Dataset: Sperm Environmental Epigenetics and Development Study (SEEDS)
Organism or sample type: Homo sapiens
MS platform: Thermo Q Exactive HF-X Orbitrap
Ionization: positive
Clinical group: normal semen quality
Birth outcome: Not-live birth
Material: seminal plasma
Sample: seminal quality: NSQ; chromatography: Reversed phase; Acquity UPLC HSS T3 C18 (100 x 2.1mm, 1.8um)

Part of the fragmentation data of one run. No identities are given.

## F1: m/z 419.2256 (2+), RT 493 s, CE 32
productMz = { 86.096,724.361,132.102,171.113,667.338,419.225,339.681,593.263,725.360,498.187,565.272,611.277,143.118,452.187,706.351,297.132,324.128,87.101,678.353,370.136,668.337,480.179 };
ab = { 1000,258,112,106,101,79,73,72,62,58,57,53,53,53,52,40,35,33,33,27,23,22 };

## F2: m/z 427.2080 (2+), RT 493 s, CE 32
productMz = { 427.208,370.666,314.124,86.096,291.122,305.119,347.663,227.092,371.167,291.616,305.615,361.661,314.627,362.155,348.163,418.693,241.092,353.148,218.087,227.589,418.199,340.128 };
ab = { 1000,525,360,331,212,198,190,148,134,110,109,70,58,56,49,45,41,37,36,35,35,32 };

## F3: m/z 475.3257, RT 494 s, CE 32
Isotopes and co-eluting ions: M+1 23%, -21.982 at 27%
productMz = { 475.326,52.810,110.072 };
ab = { 1000,31,7 };

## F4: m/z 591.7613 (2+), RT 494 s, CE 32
productMz = { 569.767,570.268,519.244,120.081,548.244,392.119,645.231,538.769,110.071,519.747,561.253,539.266,496.239,422.706,548.750,86.096 };
ab = { 1000,522,84,74,45,42,36,35,33,33,29,27,26,24,23,22 };

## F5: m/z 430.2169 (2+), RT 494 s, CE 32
productMz = { 430.216,86.096,837.448,373.674,724.357,354.667,838.430,364.652,421.195,437.212,611.272,373.156,836.404,483.212,308.101,350.648,355.166,565.272,284.135,294.102,386.228,411.205 };
ab = { 1000,380,219,71,68,53,45,44,40,40,40,40,38,37,31,26,25,23,23,23,22,22 };

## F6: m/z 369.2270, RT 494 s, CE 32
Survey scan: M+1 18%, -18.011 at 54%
productMz = { 147.117,81.070,120.081,109.100,315.197,99.080,86.096,297.189,161.134,107.085,95.085,117.072,93.070,60.961 };
ab = { 1000,776,540,478,429,411,393,384,355,341,320,288,278,276 };

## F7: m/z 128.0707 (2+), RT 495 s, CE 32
productMz = { 128.070,115.015,82.065,100.076,113.019,57.045,86.060,133.025,96.937,110.059,55.054,97.004,70.065,132.960,112.112,84.044,51.940,114.948,83.049,95.008 };
ab = { 1000,979,892,267,196,105,90,87,68,66,54,49,42,37,33,32,30,29,24,21 };

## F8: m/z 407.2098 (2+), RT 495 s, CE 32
productMz = { 86.097,132.102,84.044,336.254,198.087,101.071,169.061,569.232,423.164,117.066,390.301,295.102,313.114,285.118,441.169,389.190,312.128,145.060,245.186,129.066,240.099,72.081 };
ab = { 1000,511,256,227,177,157,131,123,119,116,112,111,109,103,84,84,61,57,52,50,42,42 };

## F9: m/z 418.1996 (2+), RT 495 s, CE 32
productMz = { 86.096,132.102,591.213,160.035,563.221,84.044,480.183,676.298,704.300,169.061,282.111,395.225,435.156,101.071,463.156,296.107,267.167,198.088,330.142,592.217,117.066,313.117 };
ab = { 1000,379,253,192,135,133,121,113,99,70,69,65,63,60,56,55,53,50,50,44,41,40 };

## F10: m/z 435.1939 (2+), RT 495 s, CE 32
productMz = { 86.096,313.106,435.189,101.071,84.044,391.164,369.642,299.103,355.648,313.605,312.591,376.164,304.100,72.081,426.185,467.134,132.104,298.096,245.183,290.102,220.074,391.674 };
ab = { 1000,818,404,356,275,256,248,226,206,158,151,137,125,118,111,98,89,88,84,83,73,70 };

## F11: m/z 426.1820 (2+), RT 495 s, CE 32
productMz = { 426.181,369.640,408.239,86.097,313.098,128.034,290.094,304.093,226.067,346.638,370.136,390.221,290.590,360.634,304.589,347.136,217.058,240.065,338.072,361.127,417.676,281.055 };
ab = { 1000,421,420,282,209,174,152,132,115,111,94,79,77,62,59,49,45,44,44,42,41,38 };

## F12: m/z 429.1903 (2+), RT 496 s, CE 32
productMz = { 835.397,86.096,411.175,836.371,722.288,295.095,349.623,406.910,65.824,181.303 };
ab = { 1000,594,510,439,355,278,210,186,168,159 };

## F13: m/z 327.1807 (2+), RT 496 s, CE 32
productMz = { 304.179,281.174,304.678,98.984,123.044,147.044,165.055,110.072,334.238,119.049,80.948,295.177,88.039,185.511,174.990,113.961,107.048 };
ab = { 1000,312,290,253,251,238,207,187,174,130,104,93,88,85,84,77,71 };

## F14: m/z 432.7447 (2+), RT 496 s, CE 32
productMz = { 207.113,129.102,120.081,101.071,240.132,84.081,86.097,235.105,260.197,389.237,630.379,388.244,84.045,87.056,162.093,502.318,196.146,208.117,197.130,612.372,306.689,132.102 };
ab = { 1000,451,352,237,189,188,180,170,145,126,111,108,103,99,91,86,79,73,69,66,64,64 };

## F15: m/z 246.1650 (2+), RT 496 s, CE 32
productMz = { 183.912,217.954,213.959,199.943,231.968,201.923,185.928,203.938,237.159,168.926,165.903,167.918,236.654,55.935,70.066,186.936,181.934,197.929,184.916,84.959,232.011,120.992 };
ab = { 1000,513,340,336,247,231,158,124,68,65,59,53,47,44,44,30,30,28,28,25,23,22 };

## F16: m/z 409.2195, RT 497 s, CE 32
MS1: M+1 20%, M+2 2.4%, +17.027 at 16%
productMz = { 409.220,391.210,86.096,128.034 };
ab = { 1000,30,7,5 };

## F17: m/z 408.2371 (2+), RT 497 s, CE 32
productMz = { 128.035,86.096,390.223,132.101,84.044,376.244,372.212,101.071,292.151,82.029,81.070,261.179,67.510 };
ab = { 1000,865,667,317,234,234,156,155,116,96,96,94,73 };

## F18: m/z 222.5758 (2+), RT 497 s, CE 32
productMz = { 225.043,84.045,227.022,207.032,215.568,209.012,128.036 };
ab = { 1000,96,95,70,34,29,23 };

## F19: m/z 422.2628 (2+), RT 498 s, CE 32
productMz = { 86.097,142.050,129.102,215.139,404.243,243.134,96.045,601.399,84.081,242.186,386.232,375.226,120.081,70.065,454.338,102.055,730.427,69.070,114.055,119.085,197.130,133.101 };
ab = { 1000,644,565,379,321,280,184,126,110,109,108,107,86,78,75,74,73,70,66,56,56,53 };

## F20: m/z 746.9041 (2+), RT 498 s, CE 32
productMz = { 746.905,129.102,207.113,110.072,120.081,363.165,186.124,234.109,147.077,235.107,116.070,419.226,548.272,136.076,240.135,673.861,130.050,737.884,217.083,1017.538,201.124,196.143 };
ab = { 1000,318,232,127,101,84,80,78,67,62,51,50,50,46,41,39,33,30,30,30,29,26 };

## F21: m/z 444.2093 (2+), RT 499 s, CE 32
productMz = { 430.129,412.117,329.081,347.091,217.083,643.335,245.076,172.029,303.104,86.097,181.061,416.140,155.044,285.093,133.061,530.255,297.057,319.094,136.077,301.082,318.111,102.055 };
ab = { 1000,974,401,280,206,154,123,116,105,93,93,85,81,81,73,71,67,63,62,61,57,51 };

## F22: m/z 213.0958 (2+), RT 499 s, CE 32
productMz = { 198.987,183.912,88.076,168.975,159.013,204.090,195.086,181.083,182.991,84.960,201.923,203.939,160.982,134.974,186.078,136.992,81.070 };
ab = { 1000,695,555,427,354,292,277,233,227,224,215,156,134,127,119,100,99 };

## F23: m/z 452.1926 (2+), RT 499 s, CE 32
productMz = { 336.181,292.154,81.070,434.260,408.236,107.073,99.081,209.107,443.680,233.141,444.182,407.688,165.079,108.081,341.659,130.050,290.176,72.081,166.087,350.173,420.252,302.785 };
ab = { 1000,453,250,169,130,117,115,114,108,95,83,81,72,71,68,59,58,57,53,51,50,48 };

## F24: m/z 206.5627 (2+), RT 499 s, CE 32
productMz = { 191.972,177.957,145.967,127.956,159.946,163.977,144.959,192.970,116.053,141.935,83.930,178.958,173.961,102.948,146.969,84.960,146.997,174.993,160.947,128.958,165.008,67.935 };
ab = { 1000,907,799,485,401,276,152,151,136,136,136,123,120,116,103,102,74,72,61,55,44,43 };

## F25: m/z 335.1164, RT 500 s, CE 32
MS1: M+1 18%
productMz = { 335.120,317.106,291.133,56.965,275.097,273.117,299.096,263.098,317.196,207.034,269.036,115.007,247.063,289.118,183.070,223.067,221.009,251.022,299.205,185.047,167.041,241.002 };
ab = { 1000,463,101,48,45,43,32,27,23,18,16,16,15,15,14,14,13,13,13,11,11,11 };

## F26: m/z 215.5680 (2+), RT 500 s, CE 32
productMz = { 155.086,182.941,200.947,99.080,168.925,169.102,173.097,186.934,84.044,173.132,182.903,84.960,188.025,197.132,159.081,187.027,203.915,184.915,81.071,185.905,131.086,84.081 };
ab = { 1000,968,950,826,781,769,684,636,616,591,589,568,473,465,399,372,343,335,325,320,316,309 };

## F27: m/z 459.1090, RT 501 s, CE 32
productMz = { 286.043,292.038,314.036,316.054,70.065 };
ab = { 1000,738,723,253,225 };

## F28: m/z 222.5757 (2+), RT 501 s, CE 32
productMz = { 225.043,84.044,227.022,207.032,215.568,209.012,128.037,172.028 };
ab = { 1000,120,103,70,35,28,25,22 };

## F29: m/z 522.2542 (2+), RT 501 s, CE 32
productMz = { 760.384,661.317,256.129,532.272,284.124,212.140,761.388,240.135,239.102,201.123,662.315,157.061,229.118,211.108,433.204,183.113,152.070,416.178,88.039,239.151,470.225,113.071 };
ab = { 1000,768,571,530,344,332,289,266,236,207,182,153,152,136,133,128,127,121,113,113,112,107 };

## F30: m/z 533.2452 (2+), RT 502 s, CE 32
productMz = { 511.251,511.750,86.096,533.249,110.071,446.726,84.044,136.075,120.081,212.140,74.060,685.318,620.805,102.055,240.135,685.812,512.236,999.491,621.298,447.231,382.206,489.726 };
ab = { 1000,438,399,336,186,132,106,95,74,72,61,53,53,51,49,45,44,39,38,38,37,34 };

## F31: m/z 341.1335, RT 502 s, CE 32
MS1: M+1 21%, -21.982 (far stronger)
productMz = { 341.136,209.078 };
ab = { 1000,66 };

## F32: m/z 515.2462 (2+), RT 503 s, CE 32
productMz = { 72.081,532.273,746.368,647.301,256.128,284.124,212.140,239.102,187.107,747.373,240.136,399.199,398.194,239.152,648.299,157.061,463.213,533.279,152.071,433.202,416.178,251.139 };
ab = { 1000,677,613,567,456,230,214,169,151,146,135,134,131,124,118,118,116,114,112,103,102,98 };

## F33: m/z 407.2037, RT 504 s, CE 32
productMz = { 407.201,336.253,390.302,72.081,389.189,236.165,318.244,222.150,290.214,324.265,204.137,162.128,159.118,93.070,171.031,336.174 };
ab = { 1000,569,302,163,61,54,42,40,27,17,17,16,15,14,14,13 };

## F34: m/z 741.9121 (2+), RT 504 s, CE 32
productMz = { 741.916,129.102,147.077,240.134,595.346,130.050,577.334,186.124,197.130,660.371,216.097,694.414,888.477,789.415,260.161,823.454,195.113,129.067,258.143,668.881,482.267,654.880 };
ab = { 1000,417,110,104,77,55,49,48,47,47,46,46,41,41,39,30,25,25,24,24,22,22 };

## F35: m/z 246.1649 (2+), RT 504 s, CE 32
productMz = { 237.160,183.912,228.154,217.954,208.139,114.103,223.162,237.662,214.157,199.943,215.166,213.959,70.065,207.132,201.923,231.968,228.655,112.087,175.115,203.939,81.070,206.159 };
ab = { 1000,676,519,330,262,250,242,238,230,226,224,221,208,207,161,142,131,126,104,99,98,97 };

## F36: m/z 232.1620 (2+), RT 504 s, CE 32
productMz = { 214.152,223.158,84.081,183.912,193.128,214.653,143.070,217.953,201.047,174.121,93.070,403.295,219.029,85.028,335.233,121.084,173.048,192.157,209.159,167.113,199.944,81.070 };
ab = { 1000,437,394,379,238,237,202,166,161,156,151,132,124,119,111,110,104,99,98,97,95,92 };

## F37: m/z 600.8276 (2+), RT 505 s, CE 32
productMz = { 578.832,129.102,579.332,86.097,110.072,84.081,269.151,241.156,84.045,128.071,201.123,147.076,186.123,234.109,647.333,136.076,130.050,110.097,510.321,419.221,112.112,513.206 };
ab = { 1000,547,473,439,400,244,158,156,152,130,121,119,112,110,93,89,85,79,78,74,72,71 };

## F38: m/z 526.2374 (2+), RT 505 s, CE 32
productMz = { 504.242,504.742,439.721,200.067,532.264,440.220,84.044,86.097,476.206,240.134,212.140,404.227,201.069,129.103,504.415,110.071,239.149,302.802,619.804,366.192,403.234,109.207 };
ab = { 1000,369,97,77,75,52,47,45,44,44,42,40,38,36,35,34,33,28,26,26,25,25 };

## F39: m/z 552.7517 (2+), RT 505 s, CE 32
productMz = { 704.380,534.304,84.045,110.072,86.097,188.070,603.321,129.102,355.162,535.307,205.098,833.391,513.236,507.232,576.317,521.762,141.067,612.335,540.530,786.629,515.823,84.080 };
ab = { 1000,924,830,787,730,686,676,583,545,524,491,478,477,476,388,363,352,345,335,330,313,296 };

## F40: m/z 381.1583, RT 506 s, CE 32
productMz = { 345.115,363.133,319.102,327.109,337.112,325.092,72.938,279.088,309.098 };
ab = { 1000,813,437,304,197,158,138,110,96 };

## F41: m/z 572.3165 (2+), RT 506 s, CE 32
productMz = { 133.061,232.129,572.314,86.097,185.165,87.056,813.428,110.071,912.494,700.352,213.161,84.045,231.099,101.071,215.102,554.285,360.136,102.055,213.086,116.036,84.080,243.136 };
ab = { 1000,315,283,228,141,126,121,106,86,83,82,82,79,78,76,74,63,54,54,51,48,48 };

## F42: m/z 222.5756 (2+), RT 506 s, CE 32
productMz = { 225.043,227.022,207.032,84.044,209.011,215.569 };
ab = { 1000,100,75,41,29,21 };

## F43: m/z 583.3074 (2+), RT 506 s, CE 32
productMz = { 110.071,86.096,196.095,381.169,84.044,185.166,201.123,210.092,267.113,525.287,437.712,101.071,195.086,238.604,487.235,269.158,133.061,213.159,83.060,825.388,309.658,953.442 };
ab = { 1000,727,234,200,150,145,144,140,135,117,101,97,95,93,87,82,81,79,67,66,66,65 };

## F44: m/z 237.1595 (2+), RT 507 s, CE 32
productMz = { 223.064,207.070,222.982,73.047,107.051,225.079,91.056,204.964,195.115,192.964,207.032,59.273,255.090,224.064,59.266,206.980,174.955,181.103,218.980,221.048,208.959 };
ab = { 1000,207,148,145,90,75,70,70,69,64,58,57,49,46,45,45,45,40,40,38,37 };

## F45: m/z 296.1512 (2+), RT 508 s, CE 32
productMz = { 299.061,296.153,569.315,130.050,84.045,417.309,283.030,281.054,570.308,281.911,285.047,84.081,334.229,297.803,177.865,195.874,175.557,265.025,116.284,179.489 };
ab = { 1000,593,451,408,341,251,178,158,133,96,76,72,59,56,55,51,48,48,44,42 };

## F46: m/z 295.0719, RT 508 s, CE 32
productMz = { 236.878,208.885,250.895,268.907,218.868,190.874,254.891,262.892,281.913,277.147,226.892,196.006,84.045,216.857,259.136,177.868 };
ab = { 1000,956,739,459,458,456,395,329,319,314,307,274,251,192,189,187 };

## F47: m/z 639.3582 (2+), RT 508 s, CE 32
productMz = { 110.071,639.361,846.871,207.112,129.102,101.071,199.182,120.081,201.123,136.075,129.066,102.055,269.161,227.176,221.103,903.427,204.134,837.880,212.102,635.577,301.127,782.363 };
ab = { 1000,707,317,264,232,228,224,204,165,135,119,104,103,96,94,92,86,78,75,67,67,53 };

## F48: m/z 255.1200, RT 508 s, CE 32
productMz = { 255.120,241.038,227.023,240.935,225.043,237.164,223.062,84.960,171.115,196.919,149.133 };
ab = { 1000,83,58,46,45,38,35,26,24,22,20 };

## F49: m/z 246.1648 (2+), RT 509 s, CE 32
productMz = { 183.912,217.954,199.944,213.960,201.923,231.969,185.928,203.938,168.925,237.158,167.915,183.948,165.902,219.937,157.086,302.805,186.936,187.098,152.731,85.029,56.349,324.756 };
ab = { 1000,575,344,320,264,235,167,134,78,60,58,58,46,46,39,38,36,34,31,31,30,30 };

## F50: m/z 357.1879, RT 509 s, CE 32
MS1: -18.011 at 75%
productMz = { 357.192,71.855,207.414,102.641 };
ab = { 1000,48,45,38 };

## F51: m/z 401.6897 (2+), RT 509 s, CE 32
productMz = { 188.071,159.092,86.096,205.096,84.044,130.066,154.051,474.281,70.065,441.210,146.060,102.055,112.087,128.070,302.811,115.088,74.137,139.261,106.614,70.487 };
ab = { 1000,595,482,476,304,277,270,268,252,244,220,205,175,165,161,127,122,120,117,106 };

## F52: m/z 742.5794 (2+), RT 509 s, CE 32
productMz = { 110.071,742.572,381.170,195.088,738.083,112.112,728.058,211.181,437.713,738.322,972.502,728.380,738.575,487.245,269.161,761.332,196.094,709.797,720.813,703.052,129.102,702.801 };
ab = { 1000,391,267,156,124,123,120,110,110,109,103,99,98,86,82,81,79,78,77,73,68,67 };

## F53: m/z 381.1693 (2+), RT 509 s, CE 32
productMz = { 110.071,196.095,267.113,210.094,86.097,309.657,238.604,195.088,196.598,120.081,224.607,323.655,267.617,533.220,264.114,282.122,419.179,122.071,391.180,335.115,310.159,228.134 };
ab = { 1000,963,555,519,490,405,342,171,136,128,119,116,110,97,71,68,67,60,58,55,54,53 };

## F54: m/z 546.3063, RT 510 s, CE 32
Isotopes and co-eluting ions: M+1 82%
productMz = { 546.300,110.071,528.265,514.285,86.096,72.081,70.065 };
ab = { 1000,200,117,111,88,85,81 };

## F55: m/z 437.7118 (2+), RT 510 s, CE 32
productMz = { 381.169,86.096,110.071,381.669,196.095,267.115,210.093,195.088,309.659,761.339,437.710,323.656,355.185,423.712,238.603,116.034,419.163,158.045,69.070,282.116,234.099,533.224 };
ab = { 1000,755,552,322,260,223,188,146,127,121,113,104,103,101,91,75,72,72,65,59,52,48 };

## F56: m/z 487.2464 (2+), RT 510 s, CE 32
productMz = { 381.170,86.096,110.071,72.081,381.670,437.712,423.716,761.332,196.096,487.245,210.093,267.113,438.213,195.087,309.658,238.605,424.223,874.411,323.656,762.329,282.119,624.266 };
ab = { 1000,690,585,400,308,268,225,199,189,169,144,134,115,109,104,93,69,68,63,53,52,48 };

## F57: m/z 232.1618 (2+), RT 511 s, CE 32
productMz = { 214.150,183.913,143.070,84.081,217.954,201.043,214.653,85.029,223.157,199.944,219.028,173.050,174.125,201.923,193.129,93.070,86.096,84.960,213.963,192.155,205.011,187.128 };
ab = { 1000,939,431,430,392,351,339,329,302,276,272,267,250,220,209,179,151,136,131,126,125,118 };

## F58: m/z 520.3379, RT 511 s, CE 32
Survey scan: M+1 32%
productMz = { 520.339,502.262,84.081,484.250,294.181,458.274,334.243,169.061,110.071 };
ab = { 1000,292,141,117,111,102,94,86,79 };

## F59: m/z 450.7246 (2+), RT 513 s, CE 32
productMz = { 72.081,403.231,617.326,334.201,518.257,256.128,274.188,398.694,432.275,239.103,88.040,152.071,212.141,618.325,239.152,284.126,251.140,287.135,187.109,81.070,288.196,207.129 };
ab = { 1000,734,479,432,403,312,255,210,166,154,143,138,133,129,121,121,120,110,109,104,93,93 };

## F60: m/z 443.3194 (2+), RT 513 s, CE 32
productMz = { 321.151,377.161,434.314,385.670,84.081,434.824,264.611,112.112,302.762,88.039,321.656,376.662,86.096,88.863,409.779,407.762 };
ab = { 1000,846,642,406,374,298,290,278,274,274,250,250,247,223,218,196 };

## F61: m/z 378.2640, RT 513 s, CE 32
productMz = { 361.153,116.072,88.006 };
ab = { 1000,943,774 };

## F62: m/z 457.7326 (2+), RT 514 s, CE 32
productMz = { 72.081,631.340,532.272,403.230,256.129,239.103,405.704,284.123,212.140,632.344,201.123,287.135,251.138,211.108,152.071,274.187,240.137,157.061,229.118,88.039,406.203,183.112 };
ab = { 1000,667,492,365,364,159,156,154,154,154,147,130,123,111,108,105,104,101,101,89,84,82 };

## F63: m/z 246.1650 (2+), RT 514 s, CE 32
productMz = { 183.912,217.954,199.943,213.959,201.922,237.160,231.969,203.938,228.155,185.927,168.924,70.065,214.157,223.161,237.660,207.130,114.103,228.656,167.918,165.902,215.162,208.139 };
ab = { 1000,473,333,320,235,222,208,154,153,136,86,60,60,58,57,49,49,49,48,47,45,40 };
